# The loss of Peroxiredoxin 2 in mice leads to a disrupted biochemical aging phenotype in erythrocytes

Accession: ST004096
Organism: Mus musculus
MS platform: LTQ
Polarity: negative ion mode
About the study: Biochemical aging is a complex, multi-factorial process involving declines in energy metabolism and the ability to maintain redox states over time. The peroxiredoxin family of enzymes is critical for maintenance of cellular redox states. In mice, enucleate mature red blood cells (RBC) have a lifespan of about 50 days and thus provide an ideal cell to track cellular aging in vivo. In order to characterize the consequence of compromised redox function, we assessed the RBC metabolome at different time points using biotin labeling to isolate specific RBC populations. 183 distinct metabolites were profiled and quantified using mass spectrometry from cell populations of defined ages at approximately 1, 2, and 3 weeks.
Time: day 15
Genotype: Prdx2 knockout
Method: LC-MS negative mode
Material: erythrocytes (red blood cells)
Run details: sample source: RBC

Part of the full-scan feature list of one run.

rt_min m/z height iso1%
5.65 629.0 3.2e4 40
5.65 119.1 2.5e4 -
5.65 381.1 2.0e4 -
5.65 615.1 1.7e4 -
5.65 106.4 6.2e4 -
5.65 325.3 2.2e4 -
5.66 856.0 6.6e4 -
5.66 739.5 1.9e4 -
5.67 786.5 2.2e4 -
5.67 349.3 3.8e4 22
5.68 309.4 2.3e4 33
5.69 496.7 6.9e4 35
5.69 379.3 1.9e4 -
5.69 102.2 1.7e4 -
5.70 453.4 4.3e4 21
5.70 528.4 4.0e4 -
5.70 842.1 3.1e4 63
5.70 282.4 2.5e4 -
5.70 861.1 2.2e4 -
5.70 514.9 2.2e4 31
5.70 398.6 1.7e4 37
5.71 857.1 3.5e4 -
5.71 405.5 2.4e4 -
5.71 406.5 2.8e4 -
5.71 859.0 1.9e4 -
5.71 837.5 1.7e4 -
5.72 789.6 4.0e4 -
5.72 805.9 1.8e4 -
5.73 219.2 1.8e5 17
5.73 332.4 5.2e4 -
5.73 333.4 3.2e4 -
5.73 334.6 2.9e4 27
5.73 328.7 1.8e4 -
5.73 478.3 2.8e4 34
5.73 662.8 2.5e4 -
5.73 355.1 2.4e4 -
5.73 423.4 2.4e4 37
5.73 886.2 1.8e4 76
5.74 717.5 3.1e4 -
5.74 855.5 2.7e4 -
5.74 244.1 1.6e4 -
5.75 528.3 2.8e4 -
5.75 788.5 2.2e4 -
5.75 339.5 2.2e4 -
5.75 627.3 2.0e4 51
5.75 373.3 2.0e4 -
5.75 760.6 3.2e4 -
5.75 536.5 3.0e4 52
5.76 293.3 3.3e4 -
5.76 620.6 3.0e4 -
5.76 838.4 2.5e4 65
5.76 872.9 2.1e4 -
5.77 519.5 1.8e4 -
5.77 331.3 2.0e5 -
5.77 811.4 1.4e5 41
5.78 245.2 3.0e4 -
5.79 329.2 3.2e4 -
5.79 347.4 2.7e4 -
5.79 810.4 3.0e5 -
5.79 372.9 1.8e4 -
5.79 645.8 1.7e4 -
5.80 345.4 3.1e5 -
5.80 106.7 8.1e4 -
5.80 773.7 2.3e4 -
5.80 774.7 1.9e4 -
5.80 236.2 1.6e4 -
5.80 478.3 4.8e4 27
5.80 861.3 2.5e4 -
5.80 775.7 2.0e4 -
5.80 393.3 1.6e4 29
5.81 710.9 5.7e4 39
5.81 887.1 2.1e4 -
5.81 696.9 1.9e4 -
5.82 233.2 1.7e4 -
5.82 212.2 1.6e4 -
5.84 766.5 2.5e4 -
5.85 350.6 7.9e4 30
5.85 349.6 1.8e4 -
5.86 184.1 4.0e4 -
5.87 459.4 1.9e4 -
5.87 889.0 2.3e4 -
5.87 354.8 2.0e4 -
5.88 855.6 1.6e4 -
5.89 872.9 2.4e4 -
5.89 860.7 2.0e4 70
5.89 124.1 6.4e4 -
5.90 311.4 1.2e5 21
5.90 847.3 1.6e4 -
5.91 836.5 2.2e4 -
5.91 107.0 6.3e4 -
5.91 648.7 4.2e4 -
5.91 860.3 1.7e4 -
5.92 846.4 1.6e4 -
5.93 879.7 2.4e4 -
5.93 474.7 1.6e4 -
5.93 250.3 1.6e4 -
5.93 885.6 1.1e5 75
5.93 873.6 7.9e4 -
5.94 473.8 3.1e4 -
5.94 859.3 2.4e4 -
5.95 887.6 4.0e4 -
5.95 875.6 3.2e4 -
5.95 329.2 2.0e4 -
5.95 137.1 1.9e4 -
5.96 880.0 3.8e4 -
5.97 858.1 2.1e4 -
5.99 872.9 2.1e4 -
5.99 866.2 2.1e4 -
5.99 874.6 6.0e4 -
6.00 881.0 2.8e4 -
6.00 135.1 2.8e4 -
6.00 167.1 2.0e4 -
6.01 480.3 9.4e4 39
6.01 106.4 4.7e4 -
6.01 541.7 3.7e4 39
6.01 569.9 2.8e4 29
6.01 373.0 2.0e4 -
6.01 859.6 2.0e4 -
6.01 555.4 1.8e4 -
6.02 762.5 2.1e4 -
6.02 761.6 2.0e4 -
6.03 328.9 1.8e4 -
6.06 373.0 2.2e4 -
6.07 165.1 9.7e4 -
6.07 876.7 1.8e4 -
6.07 790.6 2.6e4 -
6.07 406.6 2.0e4 -
6.08 164.2 3.7e4 -
6.09 833.6 6.8e4 -
6.10 649.7 2.2e4 -
6.10 861.3 1.9e4 -
6.11 185.2 3.9e4 -
6.11 805.1 1.7e4 -
6.11 859.3 1.7e4 60
6.11 560.6 2.7e4 -
6.12 831.1 3.1e4 -
6.12 763.8 2.0e4 -
6.13 832.9 1.4e5 -
6.13 173.1 7.4e4 -
6.13 834.4 5.4e4 48
6.13 179.1 2.3e4 -
6.14 817.6 1.8e4 -
6.15 764.5 7.4e4 50
6.15 646.7 4.0e4 58
6.15 163.2 3.4e4 -
6.15 183.2 2.6e4 -
6.15 372.7 2.2e4 -
6.15 718.6 2.1e4 -
6.15 187.2 1.9e4 -
6.15 722.5 1.8e4 61
6.15 867.5 1.6e4 -
6.15 346.4 8.3e4 -
6.15 517.5 4.7e4 -
6.16 831.7 2.0e5 -
6.16 446.4 5.4e4 -
6.17 465.4 1.3e5 28
6.17 526.7 2.7e4 -
6.18 559.5 5.4e4 -
6.18 791.5 1.8e4 -
6.19 818.2 8.1e4 -
6.19 833.6 7.6e4 -
6.20 848.2 1.6e4 75
6.21 819.2 3.7e4 -
6.21 518.5 2.2e4 -
6.22 329.4 1.7e4 -
6.23 820.2 2.8e4 39
6.23 857.6 1.6e4 -
6.24 406.3 1.7e4 -
6.25 409.4 1.3e5 35
6.26 759.6 4.4e4 -
6.27 166.1 4.4e4 -
6.30 159.1 3.8e4 15
6.30 243.1 1.8e4 -
6.31 145.0 1.4e5 -
6.31 229.0 2.8e4 -
6.34 190.3 2.0e4 -
6.35 133.2 7.7e4 -
6.36 161.1 2.5e4 -
6.36 103.2 1.7e4 -
6.49 146.1 2.9e4 -
